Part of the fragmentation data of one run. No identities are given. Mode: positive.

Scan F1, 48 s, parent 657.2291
MZ, Relative intensity (%)
146.059, 8.0
188.071, 100.0
189.075, 16.1
205.097, 42.0
206.101, 5.1
291.087, 6.2

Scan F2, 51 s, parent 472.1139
MZ, Relative intensity (%)
123.044, 30.8
139.038, 100.0
140.040, 5.4
147.044, 11.1
165.055, 21.0
207.065, 10.4
219.018, 5.0
291.087, 51.7
292.092, 5.8

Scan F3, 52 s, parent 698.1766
MZ, Relative intensity (%)
123.045, 21.7
139.039, 100.0
140.042, 8.8
165.054, 17.6
219.019, 14.2
249.056, 9.2
255.050, 9.9
291.087, 89.9
292.090, 21.6
315.062, 9.9
339.039, 9.1
347.045, 12.2
353.057, 17.6
357.051, 19.9
365.053, 15.8
472.118, 10.7
475.118, 11.7
476.131, 9.4
491.084, 38.5
492.085, 9.7
509.093, 39.8
510.099, 13.7

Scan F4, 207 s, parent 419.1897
MZ, Relative intensity (%)
151.037, 7.4
191.072, 5.1
255.065, 100.0
256.067, 18.8
419.188, 43.4

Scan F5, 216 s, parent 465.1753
MZ, Relative intensity (%)
123.044, 7.3
127.038, 4.2
149.022, 8.6
150.024, 4.0
153.017, 36.0
167.029, 4.2
179.035, 18.0
185.042, 11.4
195.028, 7.6
231.062, 7.9
259.063, 14.4
287.057, 10.8
303.120, 58.6
304.121, 10.7
305.065, 23.5
306.069, 4.0
465.172, 100.0

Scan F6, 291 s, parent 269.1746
MZ, Relative intensity (%)
131.087, 27.9
147.047, 23.6
153.017, 68.4
159.080, 24.1
165.015, 23.0
169.070, 24.4
197.061, 27.6
215.071, 100.0
225.053, 22.7
243.067, 67.5
253.048, 35.1

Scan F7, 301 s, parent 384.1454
MZ, Relative intensity (%)
158.058, 14.1
191.085, 13.4
203.090, 4.1
218.095, 5.7
219.080, 7.3
236.107, 29.0
237.108, 8.3
246.090, 9.1
264.101, 100.0
265.106, 23.6

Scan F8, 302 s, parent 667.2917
MZ, Relative intensity (%)
109.028, 4.5
145.049, 8.8
279.041, 5.5
335.032, 4.6
381.075, 6.4
423.082, 16.4
441.088, 7.9
497.085, 19.7
540.012, 5.6
557.099, 8.2
622.029, 100.0
623.031, 20.7

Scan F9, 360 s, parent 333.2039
MZ, Relative intensity (%)
149.059, 52.7
281.143, 100.0
333.207, 59.0

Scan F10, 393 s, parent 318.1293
MZ, Relative intensity (%)
95.085, 5.2
102.925, 5.2
118.918, 5.6
119.087, 5.8
133.103, 5.3
136.931, 88.8
154.942, 100.0
172.952, 76.6
190.964, 38.6
192.958, 27.0
210.968, 50.4
212.987, 5.2
214.964, 5.8
219.018, 7.3
228.979, 57.9
237.031, 8.5
246.989, 25.0
255.040, 18.7
270.283, 7.3
280.976, 11.1
298.985, 10.2
316.323, 8.4

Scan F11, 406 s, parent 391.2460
MZ, Relative intensity (%)
110.071, 10.7
156.075, 2.9
391.245, 100.0

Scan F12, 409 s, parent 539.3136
MZ, Relative intensity (%)
104.107, 31.5
146.982, 15.9
337.274, 13.4
473.197, 4.8
483.248, 100.0
484.252, 15.9
502.329, 6.7
539.312, 4.4

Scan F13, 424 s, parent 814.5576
MZ, Relative intensity (%)
104.107, 17.2
184.072, 9.4
459.248, 38.1
460.250, 12.0
518.322, 100.0
519.324, 28.8
520.333, 4.9
523.235, 9.0

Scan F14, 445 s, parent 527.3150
MZ, Relative intensity (%)
90.036, 4.1
95.084, 5.1
119.016, 100.0
120.019, 7.2
130.050, 64.6
131.051, 7.2
136.042, 28.7
202.054, 36.4
245.226, 4.7
247.075, 22.6
248.059, 12.7
263.239, 7.2
265.085, 30.6
266.088, 4.7

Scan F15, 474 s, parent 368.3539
MZ, Relative intensity (%)
309.280, 100.0
310.283, 25.0
368.353, 12.1

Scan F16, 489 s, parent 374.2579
MZ, Relative intensity (%)
81.071, 36.3
95.087, 27.0
107.084, 14.5
109.100, 41.7
119.088, 20.8
121.103, 32.1
123.118, 19.7
131.000, 31.2
133.101, 22.0
149.016, 24.1
149.136, 14.5
161.131, 17.6
163.146, 19.1
167.024, 26.2
175.152, 17.2
245.231, 23.1
263.237, 60.4
319.195, 26.8
337.204, 100.0
337.277, 36.7
338.203, 16.4

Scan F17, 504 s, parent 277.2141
MZ, Relative intensity (%)
134.060, 4.5
150.056, 6.9
151.063, 100.0
152.066, 10.5
166.086, 63.9
167.089, 6.7

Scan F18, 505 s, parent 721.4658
MZ, Relative intensity (%)
95.086, 5.6
149.132, 6.2
155.011, 6.5
184.073, 16.6
239.236, 9.1
257.189, 8.1
275.201, 29.6
276.204, 7.5
282.279, 6.1
308.294, 9.1
313.274, 17.8
349.236, 9.9
393.240, 9.8
467.373, 8.6
507.404, 100.0
508.409, 36.1
547.435, 46.9
548.440, 17.9
587.468, 61.2
588.469, 38.5
605.476, 25.9
606.486, 9.1

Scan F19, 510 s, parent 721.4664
MZ, Relative intensity (%)
81.070, 4.9
184.077, 7.8
195.137, 5.6
239.237, 10.3
269.175, 5.1
275.199, 22.5
282.279, 14.0
308.295, 16.7
309.296, 4.7
313.274, 18.6
349.236, 5.9
507.405, 100.0
508.406, 32.0
547.436, 20.0
548.433, 7.0
551.514, 5.5
577.522, 7.5
587.468, 52.4
588.473, 18.3
589.470, 5.0
605.478, 24.1
606.485, 6.6

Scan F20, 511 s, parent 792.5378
MZ, Relative intensity (%)
184.074, 100.0
185.078, 14.2
186.078, 7.2
275.199, 8.9
341.304, 6.9
535.435, 23.6
536.443, 11.6
575.464, 4.2
615.497, 18.7
616.502, 9.2
633.509, 13.6
789.611, 4.6

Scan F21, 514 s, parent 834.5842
MZ, Relative intensity (%)
146.981, 6.7
184.073, 100.0
185.076, 6.3
575.503, 6.4
649.442, 13.3
650.451, 4.8
651.458, 34.6
652.462, 16.4
653.475, 25.8
654.481, 8.9
773.437, 7.4
774.443, 4.5
775.451, 24.3
776.456, 13.0
777.467, 18.1
778.472, 6.0
832.509, 8.5
834.576, 17.1

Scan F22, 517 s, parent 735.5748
MZ, Relative intensity (%)
184.073, 37.3
379.282, 100.0
380.286, 23.7

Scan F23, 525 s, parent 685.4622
MZ, Relative intensity (%)
317.212, 4.6
333.202, 2.6
335.221, 6.8
374.239, 1.9
391.245, 6.5
588.471, 1.8
589.401, 2.0
682.424, 1.8
683.372, 3.3
683.449, 36.2
685.465, 100.0

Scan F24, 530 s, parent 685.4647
MZ, Relative intensity (%)
184.072, 2.6
333.208, 2.7
587.464, 4.4
683.451, 26.0
685.464, 100.0

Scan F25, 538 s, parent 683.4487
MZ, Relative intensity (%)
184.073, 3.2
333.203, 3.2
334.200, 2.0
337.270, 1.9
351.210, 1.8
389.232, 1.9
585.452, 1.5
680.478, 1.7
681.494, 13.6
683.451, 100.0

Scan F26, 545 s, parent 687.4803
MZ, Relative intensity (%)
282.278, 2.3
319.229, 1.6
335.224, 4.3
351.204, 1.4
353.235, 1.4
391.249, 4.0
684.453, 6.0
685.462, 19.1
687.480, 100.0

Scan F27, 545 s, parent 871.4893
MZ, Relative intensity (%)
283.018, 100.0
284.022, 7.7
571.472, 13.7
572.473, 5.0
593.454, 9.9
611.459, 6.7
612.467, 4.4
613.485, 7.8
853.485, 45.2
854.485, 16.8
855.490, 4.8
871.499, 5.4

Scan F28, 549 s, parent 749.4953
MZ, Relative intensity (%)
155.010, 8.3
184.075, 9.3
195.003, 7.6
257.189, 6.6
267.269, 7.7
275.202, 27.0
293.209, 7.6
341.306, 14.7
349.240, 7.9
535.436, 100.0
536.440, 34.1
575.469, 23.0
577.518, 21.3
578.521, 7.9
605.476, 15.7
605.551, 54.6
606.483, 8.4
606.553, 26.6
615.497, 53.6
616.500, 24.4
633.510, 21.2
634.511, 10.3

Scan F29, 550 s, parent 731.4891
MZ, Relative intensity (%)
184.073, 100.0
185.078, 4.4
259.206, 6.3
315.231, 6.8
571.472, 68.9
572.476, 22.8
573.479, 6.9

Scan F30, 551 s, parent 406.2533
MZ, Relative intensity (%)
119.086, 3.8
126.037, 7.9
184.073, 6.2
196.114, 16.8
389.344, 3.4
404.263, 2.8
406.254, 100.0

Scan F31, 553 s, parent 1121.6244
MZ, Relative intensity (%)
145.045, 0.5
163.061, 2.1
261.218, 0.6
335.257, 3.4
336.263, 2.1
337.264, 1.0
569.298, 0.7
613.485, 0.9
614.486, 1.2
843.407, 1.7
844.400, 0.8
1121.625, 100.0

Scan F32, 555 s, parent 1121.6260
MZ, Relative intensity (%)
261.222, 1.2
335.260, 3.2
336.264, 2.0
337.280, 1.4
338.282, 1.3
614.490, 1.8
843.387, 1.7
1121.626, 100.0

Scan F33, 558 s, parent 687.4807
MZ, Relative intensity (%)
335.221, 2.8
351.214, 4.7
587.460, 2.4
684.458, 5.8
685.406, 4.2
685.462, 22.9
687.482, 100.0

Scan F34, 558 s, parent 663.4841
MZ, Relative intensity (%)
119.088, 1.1
257.195, 1.3
313.275, 3.9
333.212, 2.0
335.264, 1.6
351.213, 15.3
352.219, 3.4
407.246, 4.1
408.245, 1.4
661.472, 5.1
663.480, 100.0

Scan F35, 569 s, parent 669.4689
MZ, Relative intensity (%)
317.210, 0.7
333.203, 0.7
335.219, 16.7
336.224, 3.4
373.235, 0.7
391.245, 5.9
392.247, 1.7
575.497, 0.7
622.027, 0.9
666.493, 3.4
667.453, 10.4
669.470, 100.0

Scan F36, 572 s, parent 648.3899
MZ, Relative intensity (%)
236.107, 4.9
263.119, 32.6
264.103, 100.0
265.105, 17.8
339.288, 6.8
384.143, 28.0
385.149, 8.7

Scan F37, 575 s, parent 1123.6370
MZ, Relative intensity (%)
97.028, 2.7
336.262, 2.4
337.271, 2.7
338.279, 2.4
959.573, 8.7
960.565, 4.6
1123.638, 100.0

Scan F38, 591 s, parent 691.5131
MZ, Relative intensity (%)
282.279, 1.7
283.279, 0.6
341.304, 0.7
351.213, 6.3
407.241, 3.5
547.437, 0.6
573.484, 0.8
575.430, 0.6
575.508, 1.1
577.525, 0.6
595.501, 0.6
597.490, 3.0
598.504, 0.9
688.513, 0.8
689.514, 5.4
691.511, 100.0

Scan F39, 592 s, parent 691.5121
MZ, Relative intensity (%)
93.070, 1.1
261.224, 0.8
282.277, 3.6
283.281, 1.5
313.271, 0.8
351.215, 7.1
407.242, 4.0
547.466, 2.1
575.505, 1.2
597.480, 3.6
688.491, 1.2
689.495, 5.2
691.512, 100.0

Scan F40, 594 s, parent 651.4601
MZ, Relative intensity (%)
264.103, 7.4
265.106, 2.7
299.200, 1.5
317.205, 3.2
335.257, 2.3
373.237, 4.3
384.142, 2.0
648.475, 3.3
649.453, 1.5
649.519, 1.5
651.459, 100.0

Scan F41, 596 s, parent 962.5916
MZ, Relative intensity (%)
335.261, 1.2
681.345, 6.1
682.354, 2.5
683.360, 5.9
684.374, 2.3
962.591, 100.0

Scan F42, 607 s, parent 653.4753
MZ, Relative intensity (%)
319.219, 2.8
335.257, 3.5
337.224, 1.1
375.255, 2.3
649.494, 4.2
650.492, 15.0
651.487, 4.4
653.474, 100.0

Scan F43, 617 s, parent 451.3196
MZ, Relative intensity (%)
187.037, 100.0
188.040, 16.0
451.319, 14.7

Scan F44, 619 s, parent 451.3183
MZ, Relative intensity (%)
187.037, 100.0
188.039, 11.2
416.363, 4.4
451.318, 10.6

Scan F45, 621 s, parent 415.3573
MZ, Relative intensity (%)
123.079, 4.8
151.076, 100.0
152.077, 10.9
153.056, 5.2
163.074, 4.2
177.092, 36.8
191.106, 17.7
205.124, 12.5

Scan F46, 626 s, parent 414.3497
MZ, Relative intensity (%)
150.068, 17.7
151.075, 100.0
152.080, 12.8
153.054, 5.8
177.091, 5.3
191.107, 17.3
205.122, 4.9
414.350, 24.5

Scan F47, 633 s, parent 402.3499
MZ, Relative intensity (%)
136.052, 35.3
137.059, 100.0
138.066, 44.4
139.070, 5.3
149.096, 4.5
150.067, 15.8
151.073, 5.0
163.076, 9.5
177.091, 81.6
178.096, 11.6
191.107, 7.6
402.350, 65.1

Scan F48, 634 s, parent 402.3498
MZ, Relative intensity (%)
136.052, 35.6
137.060, 100.0
138.067, 42.5
149.060, 4.6
149.096, 5.5
150.068, 13.8
163.076, 11.8
177.091, 72.1
178.094, 9.7
191.107, 7.5
402.350, 51.0

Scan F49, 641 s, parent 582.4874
MZ, Relative intensity (%)
304.264, 100.0
305.267, 22.5
322.273, 12.4
558.014, 4.1

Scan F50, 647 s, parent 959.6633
MZ, Relative intensity (%)
275.204, 1.6
307.263, 1.9
317.207, 1.5
333.206, 6.1
649.446, 2.5
665.431, 7.2
666.442, 3.9
901.722, 1.3
955.727, 1.2
957.699, 8.5
959.660, 100.0

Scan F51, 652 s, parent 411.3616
MZ, Relative intensity (%)
109.065, 5.0
122.072, 5.2
123.079, 5.7
135.079, 5.4
150.069, 16.8
151.075, 100.0
152.081, 6.9
163.077, 4.4
177.093, 12.1
191.107, 14.6
205.121, 6.9

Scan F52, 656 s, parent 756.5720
MZ, Relative intensity (%)
120.964, 4.1
164.009, 7.3
184.073, 100.0
185.078, 4.7
496.364, 15.3
599.500, 8.6
621.487, 10.2
719.461, 4.8
754.540, 4.9
756.577, 34.4

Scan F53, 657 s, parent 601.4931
MZ, Relative intensity (%)
306.284, 1.3
308.298, 1.0
324.289, 1.4
344.250, 1.5
359.269, 21.0
360.270, 6.5
387.305, 1.3
599.464, 1.4
599.513, 2.2
601.491, 100.0

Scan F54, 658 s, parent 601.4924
MZ, Relative intensity (%)
263.240, 1.7
304.264, 2.9
306.280, 7.6
308.299, 1.9
322.276, 1.4
324.288, 1.4
344.262, 1.3
359.269, 28.2
360.271, 5.3
599.448, 1.4
599.498, 2.1
601.493, 100.0

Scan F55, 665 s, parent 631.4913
MZ, Relative intensity (%)
313.273, 0.8
319.229, 1.3
375.257, 0.8
628.753, 0.7
629.378, 10.4
629.482, 1.1
629.559, 3.3
629.768, 0.7
631.490, 100.0

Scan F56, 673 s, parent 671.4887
MZ, Relative intensity (%)
317.210, 10.8
355.286, 5.1
415.244, 14.2
611.470, 6.4
671.486, 100.0

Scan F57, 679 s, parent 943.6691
MZ, Relative intensity (%)
277.217, 1.8
317.209, 3.7
335.219, 5.5
611.486, 1.3
612.478, 1.5
633.449, 3.5
649.444, 16.5
650.444, 5.8
651.460, 6.2
652.464, 2.7
667.459, 5.5
668.459, 2.0
669.461, 1.1
939.687, 2.8
940.687, 2.3
941.707, 16.3
943.665, 100.0

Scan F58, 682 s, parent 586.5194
MZ, Relative intensity (%)
306.280, 100.0
307.282, 24.3
308.292, 22.7
324.292, 20.8
325.295, 5.8
326.305, 5.5
583.488, 8.6
584.495, 4.1

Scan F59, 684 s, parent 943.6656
MZ, Relative intensity (%)
81.069, 1.3
333.203, 8.1
334.211, 2.8
630.457, 1.4
633.448, 2.6
649.445, 4.0
665.439, 3.6
939.690, 18.8
940.693, 20.5
941.700, 14.5
943.665, 100.0

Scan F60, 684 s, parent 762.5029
MZ, Relative intensity (%)
120.966, 26.3
145.994, 5.9
164.009, 85.7
182.019, 6.5
184.075, 38.3
439.224, 9.6
457.249, 5.0
502.408, 7.2
599.504, 48.1
600.504, 22.9
621.486, 84.4
622.488, 33.7
623.489, 11.3
639.491, 5.8
719.463, 46.1
720.462, 22.9
721.471, 8.3
759.482, 14.8
759.573, 10.9
760.480, 8.9
760.586, 9.4
762.503, 100.0

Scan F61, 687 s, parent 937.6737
MZ, Relative intensity (%)
307.262, 1.9
333.207, 2.6
627.466, 5.1
628.455, 1.7
681.435, 3.0
802.528, 1.7
803.538, 2.1
937.674, 100.0

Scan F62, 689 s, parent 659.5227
MZ, Relative intensity (%)
657.420, 1.3
659.525, 100.0

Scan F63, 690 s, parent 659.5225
MZ, Relative intensity (%)
321.242, 6.4
659.521, 100.0

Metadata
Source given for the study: food metagenome
Instrument: maXis
Preparation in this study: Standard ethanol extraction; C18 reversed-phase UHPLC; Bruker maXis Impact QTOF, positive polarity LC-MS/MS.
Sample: method: C18 RP-UHPLC, positive mode, maXis Impact; extract: ethanol
Title: GFOP - Food - Plate20 fruit/veg
Accession: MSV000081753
